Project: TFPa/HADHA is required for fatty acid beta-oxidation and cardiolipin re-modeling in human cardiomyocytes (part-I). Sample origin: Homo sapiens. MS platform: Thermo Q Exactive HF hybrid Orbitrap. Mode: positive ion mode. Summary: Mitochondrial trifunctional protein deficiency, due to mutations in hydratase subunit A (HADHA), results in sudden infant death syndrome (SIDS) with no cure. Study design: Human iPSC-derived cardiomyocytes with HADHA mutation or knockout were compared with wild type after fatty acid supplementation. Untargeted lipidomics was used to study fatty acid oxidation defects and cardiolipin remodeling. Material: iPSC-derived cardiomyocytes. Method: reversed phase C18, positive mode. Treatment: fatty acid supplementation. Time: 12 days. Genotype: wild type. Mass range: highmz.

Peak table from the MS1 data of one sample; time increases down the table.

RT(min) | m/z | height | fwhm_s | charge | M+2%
4.28 | 1792.9701 | 4.4e4 | 3 | 1 | 107
4.28 | 1960.8832 | 4.1e4 | 4 | - | -
4.28 | 1331.2507 | 4.0e4 | 3 | - | -
4.28 | 1876.9332 | 3.7e4 | 5 | - | -
4.28 | 1854.9518 | 3.6e4 | 3 | - | -
4.28 | 1827.9773 | 3.3e4 | 2 | - | -
4.28 | 1331.7531 | 3.1e4 | 4 | - | -
4.28 | 1347.7117 | 3.0e4 | 2 | 2 | -
4.28 | 1806.9660 | 2.9e4 | 3 | - | -
4.28 | 1864.9582 | 2.9e4 | 3 | - | -
4.28 | 1389.7027 | 2.8e4 | 4 | 1 | -
4.28 | 1408.1902 | 2.6e4 | 3 | 2 | -
4.28 | 1962.8952 | 2.6e4 | 4 | - | -
4.28 | 1277.7565 | 2.6e4 | 1 | - | -
4.28 | 1419.6873 | 2.5e4 | 4 | 1 | -
4.28 | 1792.4939 | 2.5e4 | 3 | 1 | -
4.28 | 1897.9170 | 3.3e4 | 3 | 1 | -
4.28 | 1750.5077 | 3.2e4 | 3 | 2 | -
4.28 | 1860.9435 | 3.2e4 | 3 | - | -
4.28 | 1912.9166 | 3.1e4 | 4 | - | -
4.28 | 1910.9162 | 3.0e4 | 3 | - | -
4.28 | 1351.7380 | 3.0e4 | 3 | 2 | -
4.29 | 1821.9740 | 4.6e4 | 3 | - | -
4.29 | 1280.2643 | 4.3e4 | 3 | 2 | -
4.29 | 1815.9601 | 3.8e4 | 2 | - | -
4.29 | 1309.2441 | 3.6e4 | 3 | 2 | -
4.29 | 1378.2052 | 3.2e4 | 3 | 1 | 75
4.29 | 1802.9839 | 3.2e4 | 4 | - | -
4.29 | 1310.7480 | 3.2e4 | 2 | - | -
4.29 | 1795.4508 | 3.1e4 | 1 | - | -
4.29 | 1834.9693 | 3.0e4 | 4 | - | -
4.29 | 1916.8988 | 2.9e4 | 3 | - | -
4.29 | 1381.7205 | 2.9e4 | 3 | 1 | 79
4.29 | 1714.9989 | 2.7e4 | 3 | - | -
4.29 | 1930.9012 | 2.6e4 | 3 | - | -
4.29 | 1635.0477 | 9.7e4 | 3 | 1 | 57
4.29 | 1401.7126 | 7.6e4 | 3 | - | -
4.29 | 1657.0351 | 7.2e4 | 3 | 1 | -
4.29 | 1836.9476 | 6.4e4 | 3 | - | -
4.29 | 1345.7646 | 6.1e4 | 3 | - | -
4.29 | 1775.5246 | 5.2e4 | 3 | - | -
4.29 | 1613.0651 | 5.1e4 | 2 | 1 | -
4.29 | 1310.2463 | 4.2e4 | 3 | - | -
4.29 | 1430.6879 | 4.2e4 | 3 | - | -
4.29 | 1851.9387 | 4.2e4 | 2 | 1 | 79
4.29 | 1846.9688 | 3.9e4 | 4 | 1 | -
4.29 | 1882.9580 | 3.9e4 | 4 | 1 | 87
4.29 | 1797.9754 | 3.8e4 | 2 | 1 | -
4.29 | 1880.9323 | 3.4e4 | 3 | - | -
4.29 | 1780.4901 | 3.1e4 | 3 | - | -
4.29 | 1888.9217 | 2.9e4 | 3 | - | -
4.29 | 1890.9299 | 2.8e4 | 3 | - | -
4.29 | 1855.4623 | 2.7e4 | 4 | 1 | -
4.29 | 1921.9060 | 2.7e4 | 4 | 1 | -
4.29 | 1825.9775 | 2.6e4 | 3 | - | -
4.29 | 1787.4983 | 2.6e4 | 2 | - | -
4.29 | 1777.4895 | 2.5e4 | 2 | - | -
4.29 | 1776.0337 | 4.4e4 | 5 | - | -
4.29 | 1808.9663 | 3.6e4 | 3 | - | -
4.29 | 1750.0109 | 3.5e4 | 3 | - | -
4.29 | 1831.9660 | 3.3e4 | 3 | - | -
4.29 | 1710.0282 | 3.1e4 | 2 | 2 | -
4.29 | 1791.9801 | 3.0e4 | 2 | - | -
4.29 | 1783.4996 | 2.9e4 | 3 | - | -
4.29 | 1909.9221 | 2.8e4 | 3 | - | -
4.29 | 1445.2046 | 2.8e4 | 4 | - | -
4.29 | 1907.9150 | 2.8e4 | 3 | - | -
4.29 | 1804.9764 | 2.5e4 | 3 | - | -
4.29 | 1892.9294 | 3.1e4 | 2 | - | -
4.29 | 1411.7056 | 2.9e4 | 3 | 2 | -
4.30 | 1851.9552 | 3.7e4 | 1 | - | -
4.30 | 1415.2240 | 3.7e4 | 4 | 2 | -
4.30 | 1913.9262 | 3.5e4 | 2 | 1 | -
4.30 | 1832.9792 | 3.4e4 | 2 | - | -
4.30 | 1893.9141 | 3.4e4 | 3 | - | -
4.30 | 1461.1689 | 3.3e4 | 4 | - | -
4.30 | 1877.9222 | 3.1e4 | 4 | - | -
4.30 | 1859.9517 | 3.0e4 | 3 | - | -
4.30 | 1798.7445 | 2.9e4 | 2 | - | -
4.30 | 1906.9290 | 2.9e4 | 3 | - | -
4.30 | 1929.9141 | 2.8e4 | 2 | - | -
4.30 | 1952.8654 | 2.6e4 | 2 | - | -
4.30 | 1969.8797 | 2.6e4 | 4 | - | -
4.30 | 1936.8934 | 2.5e4 | 4 | - | -
4.30 | 1383.2290 | 2.5e4 | 2 | 1 | -
4.30 | 1945.9006 | 2.5e4 | 3 | - | -
4.30 | 1761.0089 | 5.2e4 | 5 | - | -
4.30 | 1855.9661 | 5.0e4 | 4 | - | -
4.30 | 1861.9589 | 4.2e4 | 4 | - | -
4.30 | 1346.2722 | 4.1e4 | 4 | - | -
4.30 | 1926.9347 | 3.7e4 | 5 | 1 | -
4.30 | 1957.8762 | 3.7e4 | 4 | - | -
4.30 | 1961.8917 | 3.6e4 | 5 | - | -
4.30 | 1799.0027 | 3.4e4 | 1 | - | -
4.30 | 1885.9671 | 3.3e4 | 3 | - | -
4.30 | 1680.0539 | 3.3e4 | 6 | - | -
4.30 | 1886.9415 | 3.2e4 | 2 | - | -
4.30 | 1955.8839 | 3.1e4 | 1 | - | -
4.30 | 1258.8001 | 3.1e4 | 3 | 1 | -
4.30 | 1304.4641 | 3.0e4 | 4 | 2 | -
4.30 | 1263.7532 | 2.8e4 | 3 | 1 | -
4.30 | 1385.7433 | 2.8e4 | 2 | 2 | -
4.30 | 1473.6813 | 2.7e4 | 3 | 2 | -
4.30 | 1875.9310 | 2.6e4 | 4 | - | -
4.30 | 1445.7070 | 2.5e4 | 6 | - | -
4.30 | 1540.0966 | 2.5e4 | 1 | - | -
4.31 | 1356.7665 | 4.1e4 | 2 | 2 | -
4.31 | 1353.7538 | 2.5e4 | 1 | 2 | -
4.32 | 1788.0359 | 1.8e5 | 3 | 1 | -
4.32 | 1767.0650 | 1.8e5 | 3 | 1 | 21
4.32 | 1810.0298 | 1.4e5 | 2 | 1 | -
4.32 | 1716.0389 | 5.4e4 | 5 | 1 | -
4.32 | 1738.0166 | 4.9e4 | 4 | 1 | -
4.32 | 1746.0918 | 4.4e4 | 3 | - | -
4.32 | 1791.0599 | 4.2e4 | 1 | - | -
4.32 | 1399.7556 | 3.8e4 | 2 | - | -
4.32 | 1803.9957 | 3.5e4 | 4 | 1 | -
4.32 | 1400.2575 | 3.1e4 | 2 | - | -
4.32 | 1429.7415 | 3.1e4 | 1 | - | -
4.32 | 1925.9333 | 3.0e4 | 5 | - | -
4.32 | 1286.8291 | 2.7e4 | 3 | 1 | -
4.32 | 1428.2286 | 3.2e4 | 2 | 2 | -
4.32 | 1866.9778 | 2.8e4 | 2 | 1 | -
4.32 | 1369.7775 | 5.4e4 | 2 | 2 | -
4.33 | 1799.0223 | 3.5e4 | 4 | - | -
4.33 | 1928.9431 | 3.3e4 | 3 | - | -
4.33 | 1823.5186 | 3.0e4 | 3 | 2 | -
4.33 | 1813.5297 | 2.9e4 | 2 | - | -
4.33 | 1799.5347 | 2.8e4 | 1 | - | -
4.33 | 1459.2160 | 2.7e4 | 1 | - | -
4.33 | 1947.9312 | 2.7e4 | 3 | 1 | -
4.33 | 1413.2611 | 6.3e4 | 2 | 1 | -
4.33 | 1869.9903 | 4.8e4 | 2 | 1 | 88
4.33 | 1787.5333 | 4.6e4 | 2 | 1 | -
4.33 | 1417.2342 | 3.7e4 | 3 | 2 | -
4.33 | 1828.0060 | 3.6e4 | 2 | 1 | -
4.33 | 1886.9706 | 3.5e4 | 2 | 1 | -
4.33 | 1857.9898 | 3.3e4 | 3 | - | -
4.33 | 1848.9919 | 3.3e4 | 3 | 1 | 72
4.33 | 1429.2335 | 3.2e4 | 3 | 1 | -
4.33 | 1662.0679 | 3.0e4 | 3 | - | -
4.33 | 1882.9874 | 2.9e4 | 2 | 1 | -
4.33 | 1446.7125 | 2.9e4 | 2 | - | -
4.33 | 1852.4710 | 2.8e4 | 4 | - | -
4.33 | 1950.9364 | 2.7e4 | 2 | 1 | -
4.33 | 1859.9805 | 2.7e4 | 2 | 1 | 107
4.33 | 1703.0450 | 2.6e4 | 3 | 1 | -
4.33 | 1969.9231 | 2.5e4 | 1 | - | -
4.33 | 1765.0439 | 2.0e5 | 2 | 1 | -
4.33 | 1744.0708 | 1.9e5 | 3 | 1 | -
4.33 | 1787.0132 | 1.5e5 | 3 | - | -
4.33 | 1382.7788 | 1.1e5 | 2 | 2 | -
4.33 | 1412.7593 | 8.9e4 | 2 | - | -
4.33 | 1825.5501 | 8.7e4 | 2 | 2 | -
4.33 | 1893.9989 | 7.8e4 | 3 | 1 | 102
4.33 | 1831.0295 | 7.7e4 | 2 | 1 | -
4.33 | 1357.7701 | 7.1e4 | 4 | 2 | -
4.33 | 1837.5366 | 6.8e4 | 2 | 2 | -
4.33 | 1845.9930 | 6.8e4 | 2 | 1 | -
4.33 | 1811.5379 | 6.6e4 | 2 | 2 | -
4.33 | 1796.0919 | 6.4e4 | 2 | - | -
4.33 | 1789.5486 | 6.4e4 | 2 | 2 | -
4.33 | 1823.0322 | 6.2e4 | 2 | 1 | -
4.33 | 1815.5600 | 6.0e4 | 2 | - | -
4.33 | 1736.0080 | 5.6e4 | 3 | 1 | -
4.33 | 1862.9704 | 4.9e4 | 5 | - | -
4.33 | 1416.7304 | 4.9e4 | 4 | 1 | 53
4.33 | 1764.5386 | 4.8e4 | 2 | - | -
4.33 | 1387.2494 | 4.7e4 | 4 | 2 | -
4.33 | 1694.0515 | 4.7e4 | 2 | 1 | -
4.33 | 1864.9983 | 4.5e4 | 1 | 1 | -
4.33 | 1865.5054 | 4.5e4 | 2 | 1 | -
4.33 | 1800.0358 | 4.4e4 | 3 | 2 | -
4.33 | 1890.9765 | 3.9e4 | 3 | 1 | 84
4.33 | 1440.7391 | 3.8e4 | 2 | 2 | -
4.33 | 1905.9423 | 3.8e4 | 5 | 1 | -
4.33 | 1346.7740 | 3.8e4 | 3 | 2 | -
4.33 | 1776.5320 | 3.7e4 | 4 | - | -
4.33 | 1804.0517 | 3.7e4 | 2 | - | -
4.33 | 1596.0826 | 3.6e4 | 2 | 1 | 58
4.33 | 1398.7494 | 3.3e4 | 3 | 2 | -
4.33 | 1910.9631 | 3.2e4 | 2 | 1 | 91
4.33 | 1929.9550 | 3.2e4 | 2 | 1 | 85
4.33 | 1838.5172 | 3.2e4 | 1 | - | -
4.33 | 1808.5189 | 3.2e4 | 2 | 2 | -
4.33 | 1272.6217 | 3.2e4 | 2 | 1 | -
4.33 | 1619.0593 | 3.2e4 | 2 | - | -
4.33 | 1408.7466 | 3.1e4 | 2 | 2 | -
4.33 | 1761.5223 | 3.1e4 | 2 | - | -
4.33 | 1797.5100 | 3.1e4 | 4 | 2 | -
4.33 | 1835.0073 | 3.0e4 | 3 | - | -
4.33 | 1879.9643 | 2.9e4 | 1 | 1 | 99
4.33 | 1833.5086 | 2.9e4 | 1 | - | -
4.33 | 1612.0476 | 2.9e4 | 3 | - | -
4.33 | 1840.5023 | 2.8e4 | 3 | 2 | -
4.33 | 1899.9731 | 2.7e4 | 1 | - | -
4.33 | 1681.0625 | 2.6e4 | 4 | - | -
4.33 | 1915.9754 | 2.6e4 | 2 | - | -
4.34 | 1371.7864 | 5.6e4 | 3 | 2 | -
4.34 | 1896.9841 | 4.5e4 | 3 | 1 | -
